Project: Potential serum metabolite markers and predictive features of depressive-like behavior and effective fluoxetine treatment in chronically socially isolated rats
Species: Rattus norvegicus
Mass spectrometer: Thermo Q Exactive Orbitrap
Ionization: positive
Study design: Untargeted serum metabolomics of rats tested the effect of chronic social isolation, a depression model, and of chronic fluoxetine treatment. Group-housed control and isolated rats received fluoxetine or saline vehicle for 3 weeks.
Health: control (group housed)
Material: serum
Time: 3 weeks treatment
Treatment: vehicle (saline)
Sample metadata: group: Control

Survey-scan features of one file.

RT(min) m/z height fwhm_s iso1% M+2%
24.10 104.107 1.6e6 27 - -
24.10 118.086 1.1e6 17 - -
24.10 61.040 9.2e5 57 - -
24.10 90.091 7.1e5 66 - -
24.10 125.015 3.4e5 30 - -
24.10 60.056 3.2e5 33 - -
24.10 83.058 3.1e5 37 - -
24.10 60.045 2.7e5 37 - -
24.10 88.039 2.5e5 17 - -
24.10 82.048 2.2e5 47 - -
24.10 215.125 3.3e4 93 - -
24.10 134.081 2.4e4 457 - -
24.16 64.016 8.8e5 56 - -
24.16 123.055 7.4e5 83 - -
24.16 114.091 3.1e5 106 - -
24.16 144.138 1.9e4 258 - -
24.22 183.988 5.3e4 20 - -
24.27 105.042 8.8e5 76 - -
24.27 83.040 3.9e4 73 - -
24.33 118.086 1.1e6 43 - -
24.33 114.066 3.8e5 17 - -
24.33 190.979 7.8e4 37 - -
24.33 194.975 2.7e4 33 - -
24.33 277.200 2.2e4 291 - -
24.38 61.040 8.1e5 60 - -
24.38 105.042 7.0e5 13 - -
24.38 79.029 2.2e5 53 - -
24.38 183.988 5.4e4 60 - -
24.38 192.976 4.1e4 30 - -
24.38 202.122 2.7e4 249 - -
24.38 204.994 2.6e4 23 - -
24.44 88.076 1.2e6 86 5 -
24.44 135.003 1.1e5 203 - -
24.44 177.046 2.1e4 173 - -
24.49 83.041 2.2e4 17 - -
24.49 172.058 2.0e4 212 - -
24.55 125.015 3.5e5 83 - -
24.66 84.057 3.9e5 23 - -
24.66 83.058 3.7e5 53 - -
24.66 83.052 7.1e4 30 - -
24.82 114.091 2.5e5 23 - -
24.82 83.080 4.6e4 17 - -
24.82 100.079 3.5e4 26 - -
24.82 238.115 2.4e4 13 - -
24.82 133.063 2.1e4 80 - -
24.93 105.042 7.4e5 23 - -
24.93 130.086 3.1e5 59 - -
24.93 181.988 3.1e5 56 - -
24.93 88.039 2.9e5 43 - -
24.93 102.055 2.2e5 133 - -
24.93 137.998 7.0e4 46 - -
24.93 153.993 6.0e4 43 - -
24.99 90.055 3.3e5 30 - -
24.99 83.068 5.1e4 36 - -
24.99 83.044 2.8e4 26 - -
24.99 238.082 1.9e4 20 - -
25.04 60.056 2.7e5 17 - -
25.10 114.066 3.3e5 66 - -
25.10 196.004 9.5e4 50 - -
25.10 223.014 3.4e4 60 - -
25.10 151.031 2.2e4 338 - -
25.15 88.039 3.2e5 33 - -
25.15 83.040 5.1e4 43 - -
25.15 224.065 1.9e4 193 - -
25.15 112.039 1.9e4 166 - -
25.21 67.042 1.7e5 239 - -
25.21 61.029 1.6e5 30 - -
25.21 83.052 9.7e4 26 - -
25.32 118.086 9.6e5 13 - -
25.32 100.112 9.5e4 590 - -
25.32 163.133 2.1e4 493 - -
25.38 64.016 8.2e5 33 - -
25.38 132.102 5.1e5 23 - -
25.38 84.057 4.8e5 36 - -
25.38 90.055 3.5e5 26 - -
25.38 250.177 5.0e4 219 - -
25.38 100.079 2.4e4 26 - -
25.48 64.016 7.3e5 13 - -
25.54 118.086 8.9e5 23 - -
25.54 90.091 5.9e5 33 - -
25.54 67.042 1.8e5 20 - -
25.54 61.029 1.3e5 50 - -
25.54 81.042 5.1e4 86 - -
25.54 83.081 4.1e4 20 - -
25.60 90.055 3.3e5 37 - -
25.60 133.063 2.6e4 30 - -
25.60 127.072 2.0e4 114 - -
25.65 64.016 8.2e5 23 - -
25.65 123.055 5.6e5 77 - -
25.65 84.057 5.3e5 30 - -
25.65 105.953 2.5e4 36 - -
25.65 132.987 2.0e4 183 - -
25.76 130.086 3.1e5 37 - -
25.82 105.042 1.0e6 74 - -
25.82 67.042 1.8e5 33 - -
25.82 183.988 5.1e4 43 - -
25.82 133.063 3.0e4 27 - -
25.93 83.069 7.0e4 33 - -
25.99 83.058 5.2e5 60 - -
26.04 74.096 1.6e6 17 - -
26.04 83.058 5.6e5 50 - -
26.04 130.086 3.1e5 30 - -
26.04 96.057 2.3e4 70 - -
26.10 114.066 2.6e5 195 - -
26.10 60.056 2.5e5 30 - -
26.10 83.080 3.6e4 53 - -
26.21 84.057 4.7e5 17 - -
26.21 83.068 6.9e4 40 - -
26.21 133.063 2.2e4 30 - -
26.26 64.016 7.0e5 17 - -
26.26 83.070 5.1e4 24 - -
26.38 81.042 4.8e4 60 - -
26.38 83.076 1.9e4 74 - -
26.43 88.076 6.9e5 30 - -
26.43 88.039 3.6e5 27 - -
26.49 141.113 1.8e5 27 - -
26.54 64.016 6.8e5 20 - -
26.60 82.048 2.9e5 47 - -
26.60 67.042 1.9e5 30 - -
26.60 83.039 4.0e4 33 - -
26.65 83.080 4.2e4 47 - -
26.82 60.045 3.9e5 70 - -
26.82 67.042 1.9e5 13 - -
26.82 125.015 1.5e5 44 - -
26.88 123.085 1.0e6 30 - -
26.88 118.086 9.5e5 54 - -
26.88 83.063 5.3e5 30 - -
26.88 84.057 5.2e5 50 - -
26.88 108.068 3.5e5 24 - -
26.88 130.086 3.2e5 47 - -
26.88 74.060 2.2e5 27 - -
26.88 72.081 1.8e5 17 - -
26.88 61.029 8.1e4 128 - -
26.88 110.521 2.3e4 70 - -
26.93 88.075 6.1e5 97 - -
26.93 81.047 6.0e4 64 - -
27.16 123.085 8.3e5 20 - -
27.16 84.057 5.9e5 13 - -
27.16 88.039 4.2e5 57 - -
27.16 123.055 4.0e5 77 - -
27.16 67.042 2.1e5 20 - -
27.16 83.051 7.9e4 27 - -
27.16 100.079 2.9e4 50 - -
27.16 96.057 2.2e4 30 - -
27.16 104.037 1.9e4 57 - -
27.21 118.086 9.4e5 20 - -
27.21 106.052 5.4e4 117 - -
27.21 133.063 2.4e4 44 - -
27.21 121.072 1.9e4 67 - -
27.32 83.067 8.5e4 33 - -
27.32 82.053 3.8e4 147 - -
27.38 83.080 5.6e4 37 - -
27.38 133.063 2.8e4 17 - -
27.44 74.060 1.7e5 17 - -
27.44 110.521 3.3e4 54 - -
27.44 200.237 2.6e4 111 - -
27.44 95.056 2.3e4 114 - -
27.49 83.052 8.7e4 13 - -
27.55 64.016 4.7e5 13 - -
27.55 83.040 6.3e4 24 - -
27.55 106.052 5.6e4 34 - -
27.60 123.085 8.3e5 20 - -
27.60 60.045 7.4e5 17 - -
27.60 83.058 6.4e5 54 - -
27.60 130.086 3.8e5 27 - -
27.60 130.159 3.0e5 74 - -
27.60 67.042 2.5e5 34 - -
27.60 74.060 1.6e5 17 - -
27.60 83.068 1.0e5 14 - -
27.60 171.138 5.2e4 54 - -
27.60 62.060 3.6e4 54 - -
27.60 126.066 2.8e4 135 - -
27.66 61.040 1.1e6 81 - -
27.66 84.057 7.1e5 30 - -
27.66 64.016 6.0e5 17 - -
27.66 105.042 6.0e5 84 - -
27.66 141.102 3.1e4 27 - -
27.66 232.988 2.3e4 107 - -
27.72 118.086 9.9e5 34 - -
27.72 180.022 2.1e5 17 - -
27.72 83.069 1.1e5 14 - -
27.72 183.988 9.9e4 24 - -
27.72 103.955 5.4e4 101 - -
27.72 109.022 4.1e4 24 - -
27.72 238.027 2.3e4 20 - -
27.72 83.109 2.2e4 37 - -
27.72 225.015 2.2e4 40 - -
27.72 137.000 2.0e4 30 - -
27.72 222.016 2.0e4 77 - -
27.72 152.100 1.9e4 34 - -
27.77 72.081 1.8e5 204 - -
27.77 83.056 1.7e5 30 - -
27.77 222.114 4.3e4 238 - -
27.77 96.057 3.2e4 240 - -
27.77 68.050 2.4e4 210 - -
27.89 79.029 3.4e5 272 - -
27.89 83.051 9.1e4 17 - -
27.94 132.055 6.7e4 268 - -
27.94 106.052 5.4e4 13 - -
27.94 100.072 3.7e4 131 - -
